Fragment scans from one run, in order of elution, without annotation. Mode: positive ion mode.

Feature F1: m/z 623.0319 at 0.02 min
strong (>30%): 540.004 623.033
medium (5-30%): 393.963 413.970 415.967 455.983 475.990 477.985 541.006 558.016

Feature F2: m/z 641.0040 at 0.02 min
strong (>30%): 602.025
medium (5-30%): 603.047

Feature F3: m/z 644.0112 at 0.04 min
strong (>30%): 644.010
medium (5-30%): 517.996 602.022 603.033
weak (<5%): 540.011

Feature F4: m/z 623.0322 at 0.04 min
strong (>30%): 477.986 540.004 623.032
medium (5-30%): 393.962 413.970 415.966 455.983 475.990 541.006 558.015

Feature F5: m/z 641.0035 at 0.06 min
strong (>30%): 602.022
medium (5-30%): 66.764 582.025 603.015

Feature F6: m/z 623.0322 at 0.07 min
strong (>30%): 477.985 540.004 623.032
medium (5-30%): 331.942 393.963 413.969 415.966 455.981 475.989 558.015

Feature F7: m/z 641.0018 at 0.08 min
strong (>30%): 602.031
medium (5-30%): 582.012 603.023 622.022 641.001

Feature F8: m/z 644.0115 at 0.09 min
strong (>30%): 644.009
medium (5-30%): 582.012 602.027 603.023
weak (<5%): 455.979 518.003

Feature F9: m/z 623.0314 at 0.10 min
strong (>30%): 477.985 540.004 623.032
medium (5-30%): 331.943 393.963 413.970 415.966 455.982 475.989 558.016

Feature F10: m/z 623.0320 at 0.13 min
strong (>30%): 477.985 540.004 558.014 623.032
medium (5-30%): 331.943 393.963 413.969 415.966 455.982 475.990

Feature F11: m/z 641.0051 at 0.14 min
strong (>30%): 602.023
medium (5-30%): 327.984

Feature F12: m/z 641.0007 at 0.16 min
strong (>30%): 602.023
medium (5-30%): 317.483 603.027

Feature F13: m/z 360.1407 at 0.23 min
strong (>30%): 84.993 96.995 127.010 145.023 163.035
medium (5-30%): 99.010 108.997 115.009 146.028 162.052

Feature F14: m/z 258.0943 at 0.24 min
strong (>30%): 104.074 124.970 184.051
medium (5-30%): 86.061 98.951 166.038 258.095
weak (<5%): 105.077 124.009 235.048

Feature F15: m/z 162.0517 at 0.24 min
strong (>30%): 84.993 102.059 103.006
medium (5-30%): 118.056 160.071
weak (<5%): 100.974

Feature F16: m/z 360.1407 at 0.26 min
strong (>30%): 84.993 96.995 127.010 145.023
medium (5-30%): 68.995 80.998 99.011 108.997 115.008 163.036

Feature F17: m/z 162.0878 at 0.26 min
strong (>30%): 84.993 102.059 103.006 162.087
medium (5-30%): 84.009 98.027 102.025 118.989 160.072 160.110

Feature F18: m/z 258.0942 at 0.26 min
strong (>30%): 104.074 124.010 124.970 184.051
medium (5-30%): 86.061 98.951 118.056 166.039
weak (<5%): 71.035 258.094

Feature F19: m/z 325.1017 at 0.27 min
strong (>30%): 84.993 127.010 175.034 192.067
medium (5-30%): 80.998 96.995 108.996 115.008 145.022 163.035

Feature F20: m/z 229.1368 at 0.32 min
strong (>30%): 142.059 229.137
medium (5-30%): 70.026 96.048 114.025 114.061 143.059
weak (<5%): 124.047 170.057 183.087

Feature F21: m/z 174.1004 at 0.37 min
strong (>30%): 71.021 87.008 174.100
medium (5-30%): 68.994 86.025 88.013 88.053
weak (<5%): 113.030

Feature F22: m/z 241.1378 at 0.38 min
strong (>30%): 241.138
medium (5-30%): 84.045 128.077 196.076
weak (<5%): 105.038 127.008 168.077 197.081 213.138 222.096

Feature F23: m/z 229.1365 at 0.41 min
strong (>30%): 142.059 229.137
medium (5-30%): 70.027 96.047 114.025 114.059 170.057
weak (<5%): 109.034 116.040 143.062

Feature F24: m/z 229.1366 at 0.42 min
strong (>30%): 142.059 229.137
medium (5-30%): 70.026 114.025 170.058
weak (<5%): 96.046 114.060 124.046 126.061 143.061

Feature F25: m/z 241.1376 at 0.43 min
strong (>30%): 241.137
medium (5-30%): 196.076
weak (<5%): 84.045 128.079 137.992 158.056 168.081 181.987 197.077 225.979

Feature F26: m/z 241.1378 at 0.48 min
strong (>30%): 241.138
medium (5-30%): 84.046 128.078 135.017 163.054 196.074 197.076
weak (<5%): 93.035 109.032 126.061

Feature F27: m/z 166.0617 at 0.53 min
strong (>30%): 103.021 120.050
medium (5-30%): 77.001 91.020 93.036 104.025 121.053
weak (<5%): 79.018 102.013 119.042

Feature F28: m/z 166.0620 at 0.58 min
strong (>30%): 103.021 120.051
medium (5-30%): 77.001 79.017 91.020 93.035 104.025 121.054
weak (<5%): 84.924 105.011

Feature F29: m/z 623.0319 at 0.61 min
strong (>30%): 477.985 540.004 623.032
medium (5-30%): 331.943 393.962 413.969 415.965 455.982 475.989 558.015

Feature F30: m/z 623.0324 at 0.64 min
strong (>30%): 477.984 540.004 558.014 623.032
medium (5-30%): 331.943 393.963 413.970 415.966 455.982 475.989

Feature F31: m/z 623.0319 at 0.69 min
strong (>30%): 477.985 540.004 623.031
medium (5-30%): 331.943 393.962 413.970 415.967 455.983 475.989 558.015

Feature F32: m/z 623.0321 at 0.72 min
strong (>30%): 477.985 540.004 623.032
medium (5-30%): 331.943 393.963 413.970 415.967 455.981 475.990 558.014

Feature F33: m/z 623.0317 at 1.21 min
strong (>30%): 477.984 540.004 558.015 623.031
medium (5-30%): 331.943 393.962 413.970 415.965 455.982 475.989

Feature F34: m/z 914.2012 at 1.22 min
strong (>30%): 293.159
medium (5-30%): 294.163 644.011
weak (<5%): 291.106 291.144 295.101 295.165 297.121 645.014

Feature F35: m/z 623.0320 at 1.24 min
strong (>30%): 477.985 540.004 558.016 623.032
medium (5-30%): 331.943 393.963 413.970 415.967 455.983 475.988

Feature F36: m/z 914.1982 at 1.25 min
strong (>30%): 293.159
medium (5-30%): 294.163 644.014
weak (<5%): 291.147 293.089 295.163 297.120 645.018 646.013

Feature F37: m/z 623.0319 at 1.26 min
strong (>30%): 477.985 540.004 558.015 623.032
medium (5-30%): 331.943 393.963 413.969 415.965 455.982 475.990

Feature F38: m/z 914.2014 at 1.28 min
strong (>30%): 293.159 644.011
medium (5-30%): 294.163
weak (<5%): 292.113 293.090 295.133 296.108 622.023 645.009

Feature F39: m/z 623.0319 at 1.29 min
strong (>30%): 477.986 540.004 623.032
medium (5-30%): 331.943 393.962 413.971 455.983 475.989 541.007 558.015

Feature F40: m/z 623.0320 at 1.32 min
strong (>30%): 477.985 540.004 558.014 623.032
medium (5-30%): 331.943 393.962 413.970 415.967 455.982 475.990

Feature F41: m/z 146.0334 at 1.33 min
strong (>30%): 146.033
medium (5-30%): 91.021 104.017 117.027 118.034 128.020
weak (<5%): 77.002

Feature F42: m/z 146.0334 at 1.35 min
strong (>30%): 146.033
medium (5-30%): 91.020 104.018 117.027 118.033
weak (<5%): 95.016 128.019 129.016

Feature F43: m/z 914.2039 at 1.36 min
strong (>30%): 293.158
medium (5-30%): 293.125 294.163 297.120 644.009
weak (<5%): 294.114

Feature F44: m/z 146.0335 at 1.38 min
strong (>30%): 146.033
medium (5-30%): 91.020 104.017 118.035
weak (<5%): 77.002 95.013 105.012 105.036 117.027 128.019

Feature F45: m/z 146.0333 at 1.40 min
strong (>30%): 146.033
medium (5-30%): 91.020 104.016 117.027 118.033 128.020
weak (<5%): 77.000 123.986

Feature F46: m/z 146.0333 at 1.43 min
strong (>30%): 146.033
medium (5-30%): 77.001 91.019 95.015 118.033 128.022
weak (<5%): 104.017 117.024

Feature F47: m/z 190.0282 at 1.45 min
strong (>30%): 116.019 144.017 162.030
medium (5-30%): 89.003 163.034
weak (<5%): 91.022 117.022 134.031 145.021 190.028

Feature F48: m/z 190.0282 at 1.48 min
strong (>30%): 144.018 162.030
medium (5-30%): 89.004 116.019 163.033
weak (<5%): 117.022 134.032 145.021 190.029

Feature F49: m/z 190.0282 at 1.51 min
strong (>30%): 116.019 144.018 162.030
medium (5-30%): 89.003 163.034
weak (<5%): 90.005 117.022 134.031 145.021 190.027

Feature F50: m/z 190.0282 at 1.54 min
strong (>30%): 144.018 162.030
medium (5-30%): 89.004 116.019 163.034
weak (<5%): 117.022 134.032 145.021

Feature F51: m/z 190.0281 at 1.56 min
strong (>30%): 144.018 162.030
medium (5-30%): 89.004 116.019 163.034
weak (<5%): 117.023 134.032 145.022

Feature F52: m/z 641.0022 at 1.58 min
strong (>30%): 602.019
medium (5-30%): 603.022 622.029

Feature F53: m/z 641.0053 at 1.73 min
strong (>30%): 328.476 602.021

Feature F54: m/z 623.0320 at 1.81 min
strong (>30%): 477.985 540.003 623.032
medium (5-30%): 331.943 393.963 413.970 415.965 455.983 475.989 558.015

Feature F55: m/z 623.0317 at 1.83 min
strong (>30%): 477.985 540.004 558.015 623.032
medium (5-30%): 331.944 393.962 415.966 455.982 475.989 541.007

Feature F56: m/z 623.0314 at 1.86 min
strong (>30%): 477.984 540.003 558.015 623.032
medium (5-30%): 331.943 393.963 413.970 415.965 455.982 475.989

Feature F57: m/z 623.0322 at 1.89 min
strong (>30%): 477.985 540.004 623.032
medium (5-30%): 331.943 393.963 413.971 415.966 455.982 475.989 558.016

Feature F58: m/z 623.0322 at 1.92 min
strong (>30%): 477.985 540.004 558.015 623.033
medium (5-30%): 331.943 393.964 413.970 415.966 455.982 475.990

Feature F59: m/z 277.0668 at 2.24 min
strong (>30%): 144.017 162.030
medium (5-30%): 145.020 163.035 164.039 190.028 231.057 259.055
weak (<5%): 185.050 213.048

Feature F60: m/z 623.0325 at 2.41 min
strong (>30%): 477.985 540.004 623.032
medium (5-30%): 331.943 393.963 413.971 415.966 455.982 475.989 558.015

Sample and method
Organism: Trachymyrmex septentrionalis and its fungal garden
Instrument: impact HD
Sample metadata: latitude and longitude as deposited: 34.93 N, 79.35 W; material: fungus garden; extract: dichloromethane:methanol 2:1
Data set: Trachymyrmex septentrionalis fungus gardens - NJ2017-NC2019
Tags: Trachymyrmex septentrionalis, Fungus garden, Fungus-growing ants
MassIVE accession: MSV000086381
